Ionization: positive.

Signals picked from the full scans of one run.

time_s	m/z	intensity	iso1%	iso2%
455	804.549	2.4e5	38	-
455	361.165	1.7e5	19	34
455	269.227	1.6e5	-	-
455	725.555	9.4e4	38	12
455	305.565	8.7e4	33	-
455	288.239	8.0e4	9	-
455	221.154	7.5e4	13	-
455	733.380	6.2e4	35	-
455	481.267	4.5e4	22	4
455	259.166	3.9e4	18	-
456	480.346	1.0e5	-	-
457	313.274	1.2e5	15	2
457	368.426	5.5e4	22	-
459	331.262	6.1e5	17	2
460	375.228	9.5e4	18	-
460	437.304	7.9e4	23	-
461	725.554	2.0e5	33	11
461	828.550	1.0e5	42	-
461	786.597	3.8e4	-	-
461	802.534	3.5e4	36	-
461	263.237	1.7e6	13	-
461	245.227	3.7e5	16	-
461	780.551	2.8e5	34	-
461	810.596	1.9e5	35	9
461	806.564	1.8e5	29	-
461	808.581	1.6e5	34	-
461	481.266	1.3e5	19	5
461	459.285	1.0e5	21	-
461	760.580	1.0e5	33	-
461	703.572	7.8e4	37	13
461	281.247	7.8e4	-	-
461	832.580	5.4e4	39	29
461	788.615	5.3e4	39	-
461	319.192	3.7e4	19	-
461	782.567	5.6e5	35	13
461	804.549	4.9e5	37	-
461	337.169	2.0e5	18	35
461	778.534	1.8e5	35	-
461	758.567	8.8e4	26	-
461	325.208	6.7e4	17	-
461	830.561	4.3e4	33	-
461	752.522	3.8e4	-	-
462	325.212	6.2e4	18	-
462	339.291	2.9e5	17	-
462	357.301	1.4e5	18	-
462	265.250	1.1e5	15	-
464	353.266	3.7e4	-	-
464	313.276	6.1e5	14	2
467	282.222	2.2e5	16	-
469	357.300	5.3e5	16	2
469	376.275	5.2e4	43	-
469	339.291	8.6e5	17	2
469	265.253	3.6e5	14	1
469	379.283	2.9e5	15	2
470	536.373	8.2e4	-	-
471	307.264	1.0e5	16	2
472	539.345	3.7e4	24	9
472	539.350	3.6e4	25	9
474	90.507	3.9e4	-	-
474	139.987	1.0e5	-	-
474	371.220	6.8e4	18	-
478	494.363	9.6e5	18	-
478	538.328	5.1e4	20	-
479	516.344	2.9e5	19	-
479	494.586	3.9e4	6	-
480	198.185	7.2e4	-	-
481	520.378	2.8e5	20	4
481	542.357	9.9e4	23	-
481	333.280	8.0e4	18	-
481	377.241	3.5e4	19	-
481	406.328	1.6e5	19	2
481	338.342	9.3e4	20	-
482	675.542	4.3e4	36	7
485	395.220	3.6e4	21	36
488	546.391	4.0e4	27	6
488	782.566	1.0e6	38	10
488	778.534	5.8e5	32	-
488	780.545	5.7e5	33	-
488	808.582	3.7e5	33	-
488	810.596	3.4e5	33	6
488	697.523	2.3e5	31	6
488	828.549	1.5e5	41	-
488	756.551	1.1e5	30	-
488	802.536	5.1e4	38	-
488	768.579	4.8e4	32	15
488	537.340	4.7e4	-	-
489	804.549	2.3e6	41	17
489	725.554	4.5e5	28	7
489	830.561	4.4e5	38	-
489	723.539	1.3e5	39	-
489	495.246	9.9e4	19	9
489	481.266	8.9e4	19	-
489	804.839	7.8e4	12	5
489	752.521	6.6e4	29	-
489	473.264	6.1e4	19	8
489	493.312	5.3e4	21	-
489	766.557	4.6e4	34	-
489	405.261	4.1e4	-	-
489	385.235	1.6e6	16	1
489	385.436	7.2e4	14	-
